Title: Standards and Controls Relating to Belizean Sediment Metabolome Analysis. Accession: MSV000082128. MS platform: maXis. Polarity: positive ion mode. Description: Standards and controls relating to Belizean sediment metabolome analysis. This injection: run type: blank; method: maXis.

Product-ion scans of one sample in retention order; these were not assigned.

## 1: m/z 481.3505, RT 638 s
major (over 30%): 481.347
moderate (10 to 30%): 435.378
minor (up to 10%): 479.347, 478.352, 478.296, 464.268, 454.353, 453.340, 450.051, 436.378, 423.329, 399.805, 383.336, 369.052, 352.347, 348.671, 309.173, 293.104, 283.200, 266.189, 255.245, 229.207, 201.872, 195.099, 180.096, 173.135, 131.030, 124.078

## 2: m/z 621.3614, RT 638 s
major (over 30%): 621.361
moderate (10 to 30%): 619.432
minor (up to 10%): 618.407, 617.849, 584.382, 573.739, 572.192, 563.364, 528.317, 527.321, 477.979, 477.503, 439.768, 399.303, 333.172, 323.149, 298.114, 295.265, 292.820, 277.154, 241.939, 235.135, 231.908, 231.088, 221.138, 159.133, 108.081, 102.068

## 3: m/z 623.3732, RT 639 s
major (over 30%): 623.373, 621.362
minor (up to 10%): 621.442, 620.911, 620.440, 620.377, 620.310, 604.398, 595.708, 595.357, 567.300, 521.266, 473.146, 420.176, 325.697, 316.149, 294.901, 291.177, 289.165, 245.158, 234.175, 227.198, 199.093, 184.042, 175.128, 155.063, 133.083, 117.088

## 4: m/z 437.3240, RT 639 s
major (over 30%): 437.322
moderate (10 to 30%): 163.094, 154.127
minor (up to 10%): 435.297, 435.212, 434.268, 432.301, 419.706, 381.318, 375.823, 319.895, 310.176, 297.150, 295.894, 271.192, 239.152, 237.173, 227.025, 201.121, 139.074, 133.090

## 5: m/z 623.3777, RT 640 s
major (over 30%): 623.379, 621.361
moderate (10 to 30%): 621.434
minor (up to 10%): 620.915, 620.436, 588.290, 567.292, 566.316, 559.482, 542.266, 540.344, 535.365, 475.295, 291.948, 290.933, 235.046, 227.193, 178.894, 177.113, 177.086, 171.135, 155.141, 143.099, 140.083, 133.067, 117.087, 111.000, 87.043

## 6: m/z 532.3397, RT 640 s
major (over 30%): 532.341, 529.866
moderate (10 to 30%): 530.354, 529.374, 283.265
minor (up to 10%): 530.406, 529.816, 469.284, 443.291, 413.280, 291.067, 286.266, 265.190, 261.130, 252.822, 251.174, 250.178, 245.045, 240.141, 233.171, 232.124, 175.091, 158.120, 147.046, 133.088, 115.083, 89.058, 87.043

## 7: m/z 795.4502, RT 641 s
major (over 30%): 795.451, 793.434
minor (up to 10%): 793.579, 793.531, 765.392

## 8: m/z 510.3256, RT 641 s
major (over 30%): 510.325
moderate (10 to 30%): 508.349, 507.848, 283.265
minor (up to 10%): 508.427, 507.454, 507.365, 495.156, 490.321, 464.812, 375.088, 351.743, 349.780, 331.219, 307.730, 284.269, 247.245, 240.239, 239.239, 217.131, 191.111, 165.125, 149.049, 131.067, 117.092, 100.109, 89.062, 87.042

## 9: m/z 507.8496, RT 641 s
major (over 30%): 507.852, 333.191, 284.263, 283.266, 103.076, 89.058
moderate (10 to 30%): 505.370, 504.320, 445.794, 392.727, 380.216, 378.204, 366.282, 362.727, 350.295, 333.259, 267.152, 257.889, 254.134, 250.163, 217.128, 211.094, 170.992, 151.146, 111.113, 104.076, 83.085, 81.056

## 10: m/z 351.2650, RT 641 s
major (over 30%): 98.983
moderate (10 to 30%): 331.303, 262.989, 231.905, 229.017, 203.037, 177.074, 116.990, 113.079, 85.098
minor (up to 10%): 335.273, 326.883, 245.152, 243.044, 235.774, 150.134, 89.061

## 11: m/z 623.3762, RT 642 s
major (over 30%): 623.377, 621.362
minor (up to 10%): 620.898, 620.421, 595.344, 567.314, 565.299, 522.330

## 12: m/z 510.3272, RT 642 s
major (over 30%): 510.330
moderate (10 to 30%): 507.845, 283.261
minor (up to 10%): 508.355, 507.992, 507.460, 503.678, 465.171, 439.396, 426.205, 383.205, 373.251, 371.267, 369.699, 351.240, 313.163, 307.137, 292.252, 282.282, 263.138, 243.235, 214.962, 207.097, 194.032, 173.099, 166.088, 151.157, 115.069

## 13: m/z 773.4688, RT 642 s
major (over 30%): 771.497, 769.474, 728.428, 727.429, 700.401, 699.433, 699.382, 697.390, 625.354, 623.376, 597.289, 579.316, 578.300, 533.284, 505.239, 449.158, 431.170, 429.184, 413.158, 385.165, 375.140, 357.137, 283.140, 133.082, 89.058
moderate (10 to 30%): 708.434, 339.133, 225.131

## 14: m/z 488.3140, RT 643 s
major (over 30%): 488.312
moderate (10 to 30%): 283.265
minor (up to 10%): 485.841, 485.364, 485.304, 482.864, 466.747, 462.015, 449.708, 381.286, 344.766, 316.105, 291.080, 285.270, 284.267, 284.156, 268.089, 247.060, 239.245, 239.226, 237.219, 236.149, 229.950, 224.961, 195.104, 147.097, 89.058, 81.069

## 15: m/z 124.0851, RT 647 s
major (over 30%): 124.084
minor (up to 10%): 116.971, 115.965

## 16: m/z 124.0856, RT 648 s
major (over 30%): 124.086
minor (up to 10%): 99.485

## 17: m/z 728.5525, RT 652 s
major (over 30%): 728.552, 283.263
moderate (10 to 30%): 284.265
minor (up to 10%): 477.267, 103.074

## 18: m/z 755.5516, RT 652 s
major (over 30%): 752.989, 283.263
moderate (10 to 30%): 753.489, 752.539, 752.486
minor (up to 10%): 755.553, 748.484, 730.405, 706.400, 691.264, 610.311, 577.304, 575.871, 531.275, 357.157, 356.144, 354.131, 309.084, 284.265, 284.161, 268.095, 249.112, 219.070, 187.069, 133.077, 103.071, 99.075, 85.100

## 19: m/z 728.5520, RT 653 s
major (over 30%): 728.553, 283.263
moderate (10 to 30%): 284.266
minor (up to 10%): 725.444, 147.102, 103.074

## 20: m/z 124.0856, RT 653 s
major (over 30%): 124.086
minor (up to 10%): 83.060

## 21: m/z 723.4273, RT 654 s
major (over 30%): 723.427, 721.414
moderate (10 to 30%): 283.261
minor (up to 10%): 721.504, 720.982, 720.555, 720.486, 720.455, 707.516, 696.402, 690.434, 680.284, 667.370, 665.348, 644.160, 621.306, 547.354, 393.317, 385.230, 364.250, 363.253, 311.095, 261.099, 231.193, 222.125

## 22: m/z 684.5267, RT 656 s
major (over 30%): 684.527, 283.263
moderate (10 to 30%): 284.267
minor (up to 10%): 681.503, 175.135, 133.084, 103.071

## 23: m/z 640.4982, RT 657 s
major (over 30%): 640.499, 283.263
moderate (10 to 30%): 284.267
minor (up to 10%): 285.266, 103.074

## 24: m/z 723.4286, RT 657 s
major (over 30%): 723.427, 721.412
minor (up to 10%): 695.384, 668.368, 667.359, 279.159

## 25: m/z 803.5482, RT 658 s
major (over 30%): 803.549
minor (up to 10%): 801.605, 800.604, 799.594, 521.285, 311.284, 310.283, 309.281, 101.070

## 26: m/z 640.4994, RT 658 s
major (over 30%): 640.500, 283.264
moderate (10 to 30%): 284.266
minor (up to 10%): 638.413, 637.461, 637.397, 623.475, 103.075

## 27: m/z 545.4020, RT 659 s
major (over 30%): 283.152, 207.097, 177.087
moderate (10 to 30%): 543.440, 543.390, 513.372, 437.321, 359.208, 329.194, 253.142, 208.099
minor (up to 10%): 543.679, 529.426, 529.014, 514.369, 504.736, 470.841, 453.289, 445.317, 400.185, 362.267, 352.112, 220.134, 182.100, 163.077, 89.060, 88.051, 85.088

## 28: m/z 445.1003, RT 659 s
major (over 30%): 445.100
minor (up to 10%): 443.371, 443.333, 442.365, 430.093, 419.071, 418.090, 417.099, 416.108, 415.083, 390.107, 354.430, 354.041, 353.066, 352.066, 338.062, 327.064, 326.064, 325.055, 294.106, 282.095, 251.044, 239.012, 238.031, 233.029, 210.034, 185.114, 87.043

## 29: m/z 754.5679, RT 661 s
major (over 30%): 754.568, 309.278
moderate (10 to 30%): 752.994, 752.491, 310.282
minor (up to 10%): 751.483, 751.023, 750.517, 311.283, 175.137, 147.098, 103.073

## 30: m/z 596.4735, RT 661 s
major (over 30%): 596.475, 283.263
moderate (10 to 30%): 284.262
minor (up to 10%): 593.384, 285.269, 103.073

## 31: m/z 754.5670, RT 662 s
major (over 30%): 754.566, 752.487, 309.280
moderate (10 to 30%): 752.997, 751.013
minor (up to 10%): 752.004, 751.516, 750.706, 750.522, 732.809, 705.558, 627.429, 585.785, 541.401, 541.288, 524.827, 502.356, 338.190, 336.937, 310.280, 283.131, 274.186, 226.218, 133.086, 131.079, 115.071, 103.074, 89.057

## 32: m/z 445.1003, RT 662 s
major (over 30%): 445.100
moderate (10 to 30%): 352.067
minor (up to 10%): 443.404, 443.333, 411.354, 411.114, 405.808, 401.131, 384.132, 355.076, 353.095, 341.242, 338.077, 335.065, 333.256, 327.283, 326.068, 325.054, 323.060, 301.925, 298.072, 282.106, 246.090, 242.083, 233.228, 233.037, 183.059, 175.076

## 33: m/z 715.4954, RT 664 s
major (over 30%): 715.498
minor (up to 10%): 713.477, 712.972, 712.385, 697.714, 663.425, 657.340, 653.387, 645.831, 631.864, 621.432, 621.367, 605.849, 560.920, 446.272, 433.268, 433.240, 386.266, 371.285, 309.280, 267.148, 233.061, 222.137, 203.125, 177.112, 125.018, 118.094, 117.090

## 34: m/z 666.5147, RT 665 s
major (over 30%): 666.515, 664.939, 664.438, 309.278
moderate (10 to 30%): 310.283
minor (up to 10%): 663.462, 662.945, 133.085, 103.074

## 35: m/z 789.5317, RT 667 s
major (over 30%): 789.534
minor (up to 10%): 787.836, 787.598, 787.520, 786.576, 786.429, 785.588, 749.208, 716.666, 713.416, 712.629, 619.076, 612.349, 589.357, 558.856, 429.261, 329.083, 320.193, 244.134, 227.201, 225.147, 215.146, 199.110, 185.155, 172.139, 171.140, 155.180, 103.066

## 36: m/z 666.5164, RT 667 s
major (over 30%): 666.511, 664.939, 664.438, 309.278
minor (up to 10%): 664.760, 663.429, 661.381, 598.398, 583.379, 484.281, 311.294, 310.280, 196.140, 147.100, 143.106, 133.084, 131.067, 130.091, 103.074, 87.047

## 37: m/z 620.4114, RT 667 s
major (over 30%): 620.411, 309.277
moderate (10 to 30%): 618.436, 617.930
minor (up to 10%): 618.340, 617.439, 617.382, 617.061, 616.769, 607.397, 569.328, 563.426, 563.376, 561.363, 557.894, 524.321, 481.278, 310.279, 285.838, 269.936, 199.124, 185.192, 131.067, 124.085, 108.084, 103.073, 99.119, 89.058

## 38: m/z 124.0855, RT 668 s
major (over 30%): 124.085
minor (up to 10%): 120.013, 107.953

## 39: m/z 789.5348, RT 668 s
major (over 30%): 789.534
moderate (10 to 30%): 786.598, 311.301
minor (up to 10%): 787.995, 787.606, 786.984, 786.568, 786.510, 763.317, 715.953, 701.354, 653.132, 557.303, 507.274, 389.246, 378.264, 353.755, 343.253, 336.244, 283.267, 279.153, 245.131, 227.194, 227.142, 181.125, 172.108, 139.035, 89.059

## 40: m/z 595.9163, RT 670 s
major (over 30%): 595.921
moderate (10 to 30%): 593.929, 577.393, 355.075, 219.123, 89.057
minor (up to 10%): 593.433, 592.879, 563.386, 553.913, 551.228, 529.012, 525.302, 521.314, 504.359, 382.162, 316.721, 261.233, 206.135, 177.125, 175.095, 151.082, 133.103, 133.085, 99.079, 85.098

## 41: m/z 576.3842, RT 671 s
major (over 30%): 576.386
moderate (10 to 30%): 574.409, 573.909, 309.277
minor (up to 10%): 573.368, 569.308, 564.370, 563.389, 533.368, 520.355, 519.347, 512.309, 487.313, 481.268, 475.315, 401.282, 310.287, 289.164, 152.111, 147.102, 133.087, 85.097

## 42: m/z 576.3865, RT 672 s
major (over 30%): 576.385
moderate (10 to 30%): 574.410, 573.909
minor (up to 10%): 574.876, 573.993, 573.710, 573.426, 573.356, 561.358, 533.361, 513.875, 481.280, 437.229, 360.219, 319.194, 318.699, 309.268, 293.171, 235.157, 183.208, 177.110, 175.095, 147.095, 133.087, 131.069, 89.060, 87.042, 84.090

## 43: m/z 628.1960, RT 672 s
major (over 30%): 445.118, 371.103, 355.069, 299.062, 281.053, 224.067, 223.064
moderate (10 to 30%): 625.495, 625.417, 598.395, 555.361, 551.350, 527.368, 446.114, 425.216, 372.106, 356.073, 341.018, 333.167, 297.081, 285.023, 277.143, 249.110, 225.039, 175.113, 168.129, 149.047, 89.058

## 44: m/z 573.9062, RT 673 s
major (over 30%): 573.906
moderate (10 to 30%): 571.908, 571.462, 571.414, 571.368, 525.286, 520.335, 519.358, 503.250, 421.243, 393.214, 303.261, 293.171, 165.101, 131.067, 89.060, 87.045
minor (up to 10%): 547.483, 545.385, 483.849, 475.332, 265.180, 237.163, 155.100, 133.080, 103.078, 85.098, 83.083

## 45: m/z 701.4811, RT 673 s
major (over 30%): 701.480
moderate (10 to 30%): 698.538, 311.294
minor (up to 10%): 699.544, 699.448, 660.975, 620.913, 618.702, 557.369, 544.585, 537.318, 501.301, 489.242, 419.231, 409.347, 359.021, 339.227, 312.299, 288.248, 233.168, 228.198, 227.205, 175.133, 168.035, 159.130, 158.113, 135.078, 133.083

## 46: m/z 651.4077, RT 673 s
major (over 30%): 651.408, 649.391
moderate (10 to 30%): 311.294
minor (up to 10%): 649.842, 648.954, 647.920, 638.491, 607.501, 596.347, 595.356, 573.430, 537.343, 443.299, 433.180, 323.203, 312.294, 284.209, 273.198, 265.169, 248.179, 245.217, 188.102, 171.138, 133.085, 103.075

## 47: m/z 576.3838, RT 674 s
major (over 30%): 576.386
moderate (10 to 30%): 574.408, 573.902
minor (up to 10%): 573.425, 535.376, 533.358, 505.267, 504.268, 503.255, 475.303, 468.358, 454.299, 437.286, 309.280, 284.840, 263.149, 243.020, 199.090, 199.072, 177.109, 161.108, 147.104, 131.067, 127.146, 117.087, 113.062, 106.036, 87.042

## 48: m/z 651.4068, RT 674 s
major (over 30%): 651.408
moderate (10 to 30%): 649.392
minor (up to 10%): 648.909, 647.847, 647.432, 637.478, 620.918, 607.504, 600.399, 597.355, 595.346, 593.321, 487.810, 415.266, 341.225, 331.231, 312.300, 311.293, 252.129, 227.993, 227.201, 185.164, 171.137, 133.085, 130.111, 117.087, 99.083, 89.059

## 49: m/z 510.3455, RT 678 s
major (over 30%): 510.344
moderate (10 to 30%): 507.869
minor (up to 10%): 508.423, 508.367, 501.723, 489.343, 475.321, 446.315, 339.283, 324.214, 310.203, 298.196, 229.218, 215.195, 207.123, 185.185, 177.109, 175.096, 147.102, 133.085, 131.074, 103.074, 89.052, 88.045, 87.042, 85.098

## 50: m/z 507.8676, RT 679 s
major (over 30%): 507.864, 278.248, 177.107, 133.085, 89.060, 87.042
moderate (10 to 30%): 505.898, 489.334, 481.260, 480.296, 476.284, 475.320, 426.974, 354.232, 311.290, 297.142, 284.270, 283.173, 245.038, 217.195, 215.211, 178.116, 175.096, 163.100, 147.106, 127.143

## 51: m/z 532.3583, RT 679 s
major (over 30%): 532.358
moderate (10 to 30%): 529.881, 529.351, 481.262, 282.277
minor (up to 10%): 530.382, 530.340, 529.766, 514.991, 490.340, 393.298, 365.267, 331.185, 299.311, 281.300, 280.184, 279.256, 277.212, 271.151, 263.066, 259.228, 194.033, 193.084, 175.101, 133.084, 117.092, 87.042, 85.101
